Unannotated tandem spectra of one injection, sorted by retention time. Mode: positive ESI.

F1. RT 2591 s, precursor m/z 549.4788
93.069 (6)  95.084 (51)  97.100 (24)  107.084 (8)  109.100 (35)  111.116 (11)  121.100 (24)  123.115 (20)  125.131 (2)  135.115 (22)  137.131 (13)  149.130 (8)  151.147 (4)  153.125 (3)  163.146 (5)  211.202 (3)  219.208 (11)  221.224 (3)  237.218 (20)  239.234 (11)  265.247 (2)  377.393 (14)  395.403 (6)  475.369 (2)  531.393 (3)  549.481 (100)

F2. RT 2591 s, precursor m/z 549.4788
123.143 (9)  135.161 (7)  137.154 (8)  149.178 (6)  151.200 (5)  219.225 (13)  237.170 (56)  239.190 (35)  265.246 (11)  293.245 (8)  395.480 (38)  475.506 (18)  493.531 (6)  531.430 (100)  532.485 (14)

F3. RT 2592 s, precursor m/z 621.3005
147.115 (3)  159.078 (3)  189.161 (1)  193.039 (3)  213.161 (4)  215.140 (10)  223.049 (12)  241.060 (1)  241.192 (2)  243.171 (4)  244.994 (2)  271.202 (20)  279.111 (17)  295.105 (2)  297.120 (2)  321.023 (2)  335.173 (12)  377.087 (4)  397.056 (2)  433.148 (25)  453.117 (13)  509.178 (30)  565.241 (3)  621.301 (100)

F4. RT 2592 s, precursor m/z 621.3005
241.209 (6)  271.150 (15)  335.222 (20)  351.215 (5)  433.175 (30)  453.099 (5)  509.201 (43)  565.284 (100)

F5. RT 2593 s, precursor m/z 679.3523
180.889 (16)  184.091 (36)  185.070 (11)  193.098 (16)  272.922 (10)  297.234 (14)  335.656 (14)  359.042 (9)  372.192 (18)  391.896 (11)  444.146 (9)  450.380 (8)  470.188 (12)  497.310 (8)  500.441 (16)  536.506 (8)  569.319 (11)  571.651 (10)  580.619 (18)  581.472 (9)  592.125 (12)  605.501 (9)  617.654 (18)  619.217 (26)  621.345 (13)  622.641 (11)  631.429 (12)  635.543 (8)  636.320 (17)  643.284 (23)  644.711 (9)  650.512 (9)  660.755 (13)  661.513 (48)  662.405 (100)  670.490 (10)

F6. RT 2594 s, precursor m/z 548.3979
155.008 (5)  376.389 (100)  394.399 (43)  474.364 (13)  530.390 (16)  548.399 (11)

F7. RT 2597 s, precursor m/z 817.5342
184.057 (12)  279.018 (9)  433.137 (7)  455.178 (10)  461.191 (89)  463.091 (100)  464.175 (36)  465.453 (13)  475.506 (7)  479.848 (13)  481.049 (25)  489.169 (12)  498.377 (8)  502.365 (14)  505.204 (19)  507.156 (9)  509.904 (15)  518.400 (11)  576.205 (15)  599.447 (47)  603.604 (10)  623.503 (20)  632.383 (19)  659.554 (10)  685.557 (17)  699.177 (7)  714.239 (16)  729.641 (20)  732.490 (15)  753.724 (8)  771.809 (19)  772.750 (27)  785.430 (32)  789.025 (10)  800.031 (22)  809.036 (11)

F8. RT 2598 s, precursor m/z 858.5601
184.031 (100)  283.112 (27)  312.121 (16)  350.349 (16)  463.183 (13)  479.385 (12)  489.097 (16)  505.315 (18)  519.162 (15)  538.076 (15)  573.994 (16)  583.138 (14)  597.658 (12)  598.623 (15)  602.557 (11)  630.363 (20)  639.437 (14)  664.734 (11)  671.226 (11)  673.630 (61)  685.485 (20)  690.405 (18)  725.039 (12)  737.176 (15)  755.418 (47)  760.691 (15)  770.579 (23)  771.554 (65)  798.442 (24)  799.631 (83)  800.596 (41)  817.354 (12)  826.695 (17)  830.200 (14)  840.699 (88)  841.816 (14)

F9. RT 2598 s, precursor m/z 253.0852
95.084 (9)  108.925 (71)  109.100 (15)  111.116 (6)  116.967 (54)  123.115 (10)  126.935 (17)  132.962 (29)  135.115 (5)  138.992 (6)  144.168 (5)  146.818 (6)  150.954 (18)  150.970 (6)  151.145 (5)  156.923 (4)  168.982 (100)  193.000 (10)  195.034 (56)  196.167 (8)  207.210 (5)  211.024 (5)  229.920 (23)  235.180 (5)  235.200 (9)  239.918 (10)  249.226 (4)

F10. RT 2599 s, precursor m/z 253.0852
123.035 (5)  177.002 (9)  193.036 (30)  194.966 (100)  197.067 (5)  207.129 (12)  211.008 (64)  217.171 (12)  235.117 (76)

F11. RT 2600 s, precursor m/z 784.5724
184.036 (53)  199.101 (6)  219.246 (10)  260.030 (14)  261.152 (10)  303.074 (9)  346.208 (5)  348.132 (6)  352.182 (4)  390.434 (13)  395.256 (6)  429.232 (9)  437.312 (11)  451.394 (5)  502.441 (6)  506.426 (7)  564.143 (7)  565.370 (37)  566.392 (26)  601.630 (14)  615.711 (6)  643.493 (100)  651.357 (6)  686.788 (5)  699.585 (16)  723.410 (8)  724.509 (11)  725.638 (99)  726.600 (14)  741.561 (19)  750.535 (4)  760.299 (8)  766.540 (48)  767.526 (26)  769.610 (8)

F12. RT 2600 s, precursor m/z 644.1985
230.128 (18)  285.207 (23)  341.409 (27)  356.425 (27)  373.187 (43)  383.274 (14)  385.459 (20)  388.176 (17)  423.158 (16)  433.146 (14)  450.085 (25)  459.511 (100)  524.405 (22)  526.811 (53)  527.784 (20)  534.209 (13)  537.374 (15)  555.325 (45)  569.355 (45)  581.490 (12)  585.250 (36)  586.379 (37)  590.580 (13)  595.081 (85)  597.314 (36)  600.385 (33)  601.675 (25)  609.254 (42)  612.486 (29)  624.523 (15)  625.555 (84)  626.392 (83)  627.038 (25)  627.677 (28)  628.869 (16)  640.911 (16)

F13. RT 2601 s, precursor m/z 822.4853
152.005 (5)  164.005 (29)  184.071 (13)  219.171 (48)  220.175 (20)  241.153 (10)  245.148 (10)  270.179 (6)  282.143 (11)  283.146 (4)  325.148 (22)  326.151 (11)  327.163 (4)  330.102 (4)  368.154 (72)  369.157 (48)  370.170 (8)  371.173 (5)  382.169 (13)  383.172 (10)  386.164 (41)  387.167 (27)  549.271 (4)  586.317 (44)  587.321 (100)  589.337 (6)  601.341 (6)  602.343 (17)  604.328 (17)  605.330 (41)  766.427 (12)  767.434 (25)

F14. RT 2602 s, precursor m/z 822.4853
270.113 (4)  325.105 (6)  326.217 (5)  368.127 (22)  369.124 (14)  382.211 (10)  383.226 (4)  386.137 (16)  387.167 (10)  586.339 (47)  587.354 (100)  589.317 (5)  602.414 (5)  604.339 (19)  605.354 (46)  764.638 (4)  766.686 (11)  767.485 (38)

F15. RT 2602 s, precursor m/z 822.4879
164.005 (6)  184.071 (2)  219.171 (14)  241.153 (3)  245.149 (2)  270.179 (2)  282.143 (3)  325.148 (7)  330.103 (1)  368.154 (25)  370.170 (3)  382.169 (5)  386.164 (16)  548.265 (2)  586.317 (33)  588.331 (2)  601.341 (5)  604.328 (15)  765.424 (2)  766.430 (6)  822.493 (100)

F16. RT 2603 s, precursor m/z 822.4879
325.160 (7)  368.130 (25)  382.157 (8)  386.143 (18)  586.380 (100)  588.350 (8)  604.360 (48)  765.474 (4)  766.472 (33)

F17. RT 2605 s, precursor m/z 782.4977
146.980 (10)  184.071 (39)  219.171 (100)  260.161 (47)  303.167 (20)  346.172 (29)  599.492 (9)

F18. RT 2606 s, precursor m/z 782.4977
184.051 (5)  219.110 (7)  260.183 (43)  303.196 (11)  346.129 (36)  563.630 (9)  564.359 (100)  599.595 (10)  641.623 (5)  723.485 (58)  724.476 (6)  764.492 (9)

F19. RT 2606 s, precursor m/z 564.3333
219.171 (100)  260.161 (29)  346.172 (33)

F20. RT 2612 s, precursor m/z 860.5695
184.017 (10)  336.244 (15)  344.424 (10)  367.256 (11)  395.476 (8)  435.380 (8)  465.195 (11)  494.435 (13)  503.263 (15)  504.242 (28)  505.177 (10)  519.921 (7)  521.635 (15)  522.326 (53)  579.597 (9)  600.532 (71)  604.341 (11)  642.749 (9)  651.569 (8)  653.772 (16)  675.548 (100)  677.714 (8)  687.872 (11)  697.286 (8)  735.940 (15)  740.564 (11)  762.730 (20)  773.573 (96)  775.857 (11)  782.438 (8)  786.318 (7)  801.496 (33)  817.214 (11)  824.721 (14)  842.374 (66)  843.523 (20)

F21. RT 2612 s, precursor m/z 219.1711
73.032 (6)  83.027 (17)  108.947 (10)  123.146 (18)  125.078 (13)  141.185 (8)  145.115 (40)  157.949 (8)  177.163 (12)  187.999 (6)  189.233 (5)  191.159 (5)  201.110 (100)  202.058 (16)  203.135 (24)

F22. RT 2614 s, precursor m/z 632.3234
191.982 (10)  257.149 (17)  307.344 (7)  320.125 (24)  341.363 (17)  342.274 (8)  369.283 (9)  380.193 (7)  391.451 (11)  414.212 (11)  427.384 (9)  432.286 (9)  441.438 (7)  444.466 (8)  492.107 (7)  500.304 (9)  505.034 (8)  545.596 (14)  547.435 (20)  550.424 (26)  551.543 (11)  562.191 (100)  566.432 (12)  571.332 (21)  573.474 (17)  575.623 (7)  576.313 (29)  576.953 (10)  587.798 (13)  588.476 (9)  596.552 (16)  605.445 (13)  607.179 (8)  613.715 (19)  614.533 (95)  630.508 (8)

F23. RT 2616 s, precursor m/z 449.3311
123.112 (11)  136.830 (11)  141.030 (13)  146.976 (5)  177.148 (4)  195.114 (4)  212.227 (9)  219.861 (5)  234.193 (4)  241.284 (6)  242.952 (4)  247.224 (5)  251.196 (5)  256.225 (6)  265.328 (11)  279.343 (9)  285.302 (5)  308.140 (5)  313.205 (5)  329.404 (4)  351.057 (4)  354.217 (10)  369.300 (17)  372.375 (6)  380.243 (5)  389.279 (26)  391.259 (12)  393.190 (36)  394.073 (10)  405.362 (13)  408.322 (14)  414.772 (19)  417.471 (12)  431.293 (100)  432.521 (7)  439.963 (9)

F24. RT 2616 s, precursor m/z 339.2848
93.069 (3)  95.085 (16)  97.064 (2)  97.100 (14)  99.079 (1)  107.084 (5)  109.100 (12)  111.079 (2)  111.116 (7)  121.100 (12)  123.116 (5)  125.094 (2)  125.131 (2)  135.115 (11)  137.131 (2)  139.110 (3)  149.131 (8)  151.146 (2)  153.125 (2)  163.146 (4)  165.162 (1)  167.141 (1)  177.161 (2)  181.157 (1)  191.177 (1)  195.172 (1)  205.191 (1)  247.239 (4)  265.249 (7)  304.304 (1)  321.307 (1)  322.313 (1)  339.285 (100)

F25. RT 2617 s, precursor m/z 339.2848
83.047 (5)  93.076 (4)  95.120 (13)  97.124 (8)  107.067 (6)  109.105 (9)  121.077 (8)  123.047 (14)  125.134 (12)  135.060 (26)  139.058 (8)  149.097 (22)  151.056 (9)  153.073 (7)  163.184 (10)  165.181 (11)  167.172 (5)  171.031 (6)  180.981 (6)  191.182 (9)  195.174 (6)  199.170 (10)  209.066 (6)  219.194 (7)  247.228 (34)  251.113 (10)  265.184 (88)  267.274 (15)  293.253 (9)  303.266 (51)  304.353 (16)  321.321 (100)  322.327 (29)

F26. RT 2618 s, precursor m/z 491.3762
113.937 (7)  123.056 (10)  131.936 (7)  166.825 (6)  183.916 (4)  223.150 (7)  264.133 (4)  311.314 (7)  321.131 (16)  341.096 (5)  346.080 (7)  348.271 (5)  349.266 (14)  357.135 (5)  358.305 (5)  380.026 (5)  382.258 (12)  383.167 (8)  406.278 (8)  431.228 (20)  435.395 (5)  446.328 (17)  447.299 (8)  452.040 (8)  453.038 (15)  461.433 (4)  473.362 (100)  474.349 (46)  482.895 (11)

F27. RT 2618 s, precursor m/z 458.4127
98.095 (4)  156.137 (15)  174.147 (96)  325.306 (69)  440.405 (5)  458.415 (100)

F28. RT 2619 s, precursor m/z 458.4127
156.059 (4)  174.071 (34)  325.287 (100)  440.443 (10)  441.345 (6)

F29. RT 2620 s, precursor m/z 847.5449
219.127 (11)  299.028 (100)  311.282 (17)  313.318 (16)  341.228 (14)  429.176 (20)  467.367 (8)  517.272 (29)  519.223 (25)  524.229 (14)  535.161 (14)  545.592 (15)  552.431 (78)  553.350 (8)  565.280 (20)  573.464 (8)  587.575 (39)  591.245 (15)  593.356 (19)  605.526 (25)  609.190 (38)  611.273 (37)  662.608 (49)  703.459 (27)  742.501 (14)  749.891 (11)  760.416 (18)  770.446 (64)  788.714 (23)  798.694 (13)  804.192 (9)  811.771 (8)  812.525 (10)  815.951 (22)  828.759 (12)  829.482 (34)

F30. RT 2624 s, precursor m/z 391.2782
71.089 (6)  113.076 (27)  148.980 (81)  166.972 (15)  261.088 (24)  279.090 (100)

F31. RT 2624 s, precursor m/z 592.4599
104.106 (100)  184.071 (15)  592.462 (36)

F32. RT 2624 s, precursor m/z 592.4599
184.006 (13)  515.438 (6)  516.435 (4)  522.027 (100)  523.116 (12)  531.450 (7)  533.278 (5)  534.562 (9)  537.032 (6)  547.384 (5)  573.551 (9)  574.487 (40)  575.387 (46)  583.678 (5)  584.312 (13)

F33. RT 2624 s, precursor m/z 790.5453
166.110 (5)  184.144 (22)  186.027 (5)  198.936 (5)  335.183 (4)  379.230 (6)  435.213 (4)  437.356 (11)  445.176 (7)  461.191 (5)  463.327 (24)  591.382 (20)  605.605 (100)  612.650 (5)  618.535 (4)  634.519 (12)  645.575 (5)  649.494 (9)  692.601 (6)  720.440 (10)  731.518 (47)  732.682 (5)  734.731 (5)  747.807 (6)  770.695 (8)  772.726 (46)  773.864 (9)  776.566 (5)

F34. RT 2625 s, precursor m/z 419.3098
149.021 (100)

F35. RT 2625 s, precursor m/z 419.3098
127.151 (37)  148.971 (28)  275.062 (100)  293.167 (36)  362.924 (5)  401.287 (10)

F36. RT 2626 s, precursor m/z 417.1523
164.993 (6)  187.064 (4)  210.982 (5)  215.194 (18)  223.051 (14)  228.977 (18)  271.126 (9)  279.054 (48)  305.016 (23)  335.121 (76)  361.077 (100)  361.993 (4)  387.149 (4)  400.400 (4)

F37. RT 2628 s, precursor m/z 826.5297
184.081 (25)  267.093 (7)  399.130 (5)  444.422 (4)  484.287 (6)  490.510 (10)  508.366 (12)  511.390 (7)  513.130 (8)  542.244 (7)  588.495 (7)  589.618 (5)  606.480 (28)  607.316 (5)  614.657 (5)  640.424 (4)  641.589 (20)  646.490 (71)  682.458 (6)  703.621 (5)  739.465 (6)  741.721 (5)  767.629 (32)  769.402 (10)  783.853 (5)  788.271 (5)  790.836 (12)  792.554 (5)  808.598 (100)  809.292 (15)

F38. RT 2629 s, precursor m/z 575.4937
93.069 (17)  95.084 (82)  97.064 (3)  97.100 (46)  107.084 (19)  109.100 (50)  111.079 (4)  111.116 (25)  113.094 (5)  121.100 (61)  123.115 (30)  135.115 (57)  137.131 (14)  139.110 (4)  149.131 (27)  151.146 (9)  153.124 (6)  163.146 (16)  177.162 (7)  219.208 (12)  237.218 (29)  247.239 (8)  265.249 (23)  575.496 (100)

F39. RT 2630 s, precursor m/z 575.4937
121.066 (8)  123.141 (6)  135.090 (17)  149.134 (13)  151.127 (6)  163.111 (9)  177.152 (5)  219.262 (23)  237.265 (85)  238.250 (6)  247.269 (32)  265.236 (100)  266.287 (8)  293.273 (8)  319.328 (6)  321.310 (41)  341.395 (5)  369.179 (4)  465.526 (5)  501.467 (27)  502.484 (12)  515.408 (7)  517.324 (6)  531.996 (5)  557.403 (32)  558.426 (13)  559.418 (5)

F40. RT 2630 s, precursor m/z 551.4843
93.069 (9)  95.084 (100)  96.088 (32)  97.100 (38)  98.103 (22)  104.076 (6)  107.085 (13)  109.100 (64)  110.103 (29)  111.116 (9)  112.118 (6)  121.100 (49)  122.103 (27)  123.115 (41)  124.119 (17)  135.115 (31)  136.118 (24)  137.130 (21)  149.130 (16)  150.134 (10)  219.207 (9)  225.227 (6)  237.217 (11)  238.221 (12)  249.868 (6)  254.190 (6)  312.737 (6)  325.176 (6)  437.681 (5)  480.476 (8)  551.489 (100)

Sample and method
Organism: Homo sapiens
MS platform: LTQ Orbitrap Velos
Strain: Calu-3
Method: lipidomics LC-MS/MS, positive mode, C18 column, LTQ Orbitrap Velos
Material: cultured lung cells, lipid extract
Time: 24 h
Treatment: mock infection
Extract: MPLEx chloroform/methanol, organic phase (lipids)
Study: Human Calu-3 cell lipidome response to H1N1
